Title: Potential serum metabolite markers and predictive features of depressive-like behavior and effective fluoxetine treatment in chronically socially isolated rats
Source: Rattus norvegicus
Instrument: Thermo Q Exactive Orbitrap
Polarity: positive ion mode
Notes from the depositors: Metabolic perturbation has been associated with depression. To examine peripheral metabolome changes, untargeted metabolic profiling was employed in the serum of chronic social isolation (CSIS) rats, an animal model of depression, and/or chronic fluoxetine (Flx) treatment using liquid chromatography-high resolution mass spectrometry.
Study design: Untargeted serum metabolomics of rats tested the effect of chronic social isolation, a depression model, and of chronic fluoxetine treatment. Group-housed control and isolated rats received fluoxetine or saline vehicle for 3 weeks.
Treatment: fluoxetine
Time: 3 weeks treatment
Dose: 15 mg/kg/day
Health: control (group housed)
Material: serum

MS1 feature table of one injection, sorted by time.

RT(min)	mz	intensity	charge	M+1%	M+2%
15.72	238.0888	4.0e4	-	-	-
15.72	168.0652	3.7e4	-	-	-
15.72	242.1126	3.0e4	-	-	-
15.72	180.0654	2.2e4	-	-	-
15.72	208.1328	1.9e4	-	-	-
15.72	184.1442	1.8e4	-	-	-
15.78	132.1017	1.3e6	-	-	-
15.78	170.1284	1.2e5	-	-	-
15.78	196.1052	5.6e4	-	-	-
15.78	153.1019	5.1e4	-	-	-
15.78	163.0305	3.4e4	-	-	-
15.78	242.1023	1.9e4	-	-	-
15.78	201.9905	1.8e4	-	-	-
15.83	84.0806	7.8e5	-	-	-
15.83	205.1543	1.7e5	-	-	-
15.83	225.1205	1.4e5	-	-	-
15.83	299.1341	9.2e4	-	-	-
15.83	140.1067	7.4e4	-	-	-
15.83	164.9203	5.8e4	-	-	-
15.83	272.1599	4.1e4	-	-	-
15.83	142.9383	3.9e4	-	-	-
15.83	230.2474	2.1e4	-	-	-
15.83	139.1228	2.0e4	-	-	-
15.89	204.1340	3.8e5	-	-	-
15.89	109.0759	2.6e5	-	-	-
15.89	171.0896	2.5e5	-	-	-
15.89	205.1179	2.4e5	-	-	-
15.89	126.1024	1.6e5	-	-	-
15.89	171.0762	5.3e4	-	-	-
15.89	96.0676	5.2e4	-	-	-
15.89	125.0838	5.2e4	-	-	-
15.89	273.0401	3.8e4	-	-	-
15.94	276.1548	9.7e5	1	14	-
15.94	192.0740	7.6e5	1	7	-
15.94	144.1129	1.3e5	-	-	-
15.94	214.0559	1.2e5	-	-	-
15.94	298.1366	9.3e4	-	-	-
15.94	119.1178	8.3e4	-	-	-
16.00	208.1804	2.8e5	-	-	-
16.00	238.1544	4.4e4	-	-	-
16.05	116.0704	1.0e6	-	-	-
16.05	160.0965	1.5e5	-	-	-
16.05	230.2110	3.5e4	-	-	-
16.10	82.0519	2.9e5	-	-	-
16.10	110.0671	2.4e5	-	-	-
16.10	67.0417	2.3e5	-	-	-
16.10	110.0741	1.8e5	-	-	-
16.10	224.1386	1.3e5	-	-	-
16.10	110.0659	1.1e5	-	-	-
16.10	134.0709	1.1e5	-	-	-
16.10	107.0602	9.6e4	-	-	-
16.10	156.0921	8.1e4	-	-	-
16.10	157.0968	7.5e4	-	-	-
16.10	333.1146	7.2e4	-	-	-
16.10	355.1089	5.7e4	-	-	-
16.10	139.0863	5.0e4	-	-	-
16.10	137.9872	4.4e4	-	-	-
16.10	182.0089	3.3e4	-	-	-
16.10	811.6017	2.5e4	-	-	-
16.16	164.0843	1.4e6	-	-	-
16.16	311.1451	8.6e5	1	10	-
16.16	187.0694	6.9e5	-	-	-
16.16	164.0905	6.9e5	-	-	-
16.16	111.0550	6.2e5	-	-	-
16.16	111.0681	4.8e5	-	-	-
16.16	117.0755	4.3e5	-	-	-
16.16	112.0866	3.6e5	-	-	-
16.16	333.1269	3.5e5	-	-	-
16.16	218.1493	2.5e5	-	-	-
16.16	138.0659	2.4e5	-	-	-
16.16	117.0818	2.3e5	-	-	-
16.16	320.1565	2.3e5	-	-	-
16.16	256.0007	1.9e5	-	-	-
16.16	224.0510	1.9e5	-	-	-
16.16	139.0499	1.8e5	-	-	-
16.16	365.0645	1.3e5	-	-	-
16.16	342.1383	1.1e5	-	-	-
16.16	100.0554	8.3e4	-	-	-
16.16	94.0479	8.2e4	-	-	-
16.16	102.0709	7.7e4	-	-	-
16.16	520.1331	6.7e4	-	-	-
16.16	159.1126	6.5e4	-	-	-
16.16	194.0322	5.9e4	-	-	-
16.16	387.0462	5.4e4	-	-	-
16.16	488.1833	5.0e4	-	-	-
16.16	582.7935	4.5e4	-	-	-
16.16	121.0393	3.8e4	-	-	-
16.16	109.0713	2.7e4	-	-	-
16.16	127.0499	2.5e4	-	-	-
16.21	130.1588	6.6e5	-	-	-
16.21	60.0445	2.7e5	-	-	-
16.21	165.0802	1.2e5	-	-	-
16.21	156.1125	5.3e4	-	-	-
16.21	141.1020	4.9e4	-	-	-
16.21	179.0553	4.7e4	-	-	-
16.21	240.0283	4.6e4	-	-	-
16.21	542.1153	4.4e4	-	-	-
16.21	72.0444	2.9e4	-	-	-
16.21	178.0859	2.9e4	-	-	-
16.21	126.1275	2.4e4	-	-	-
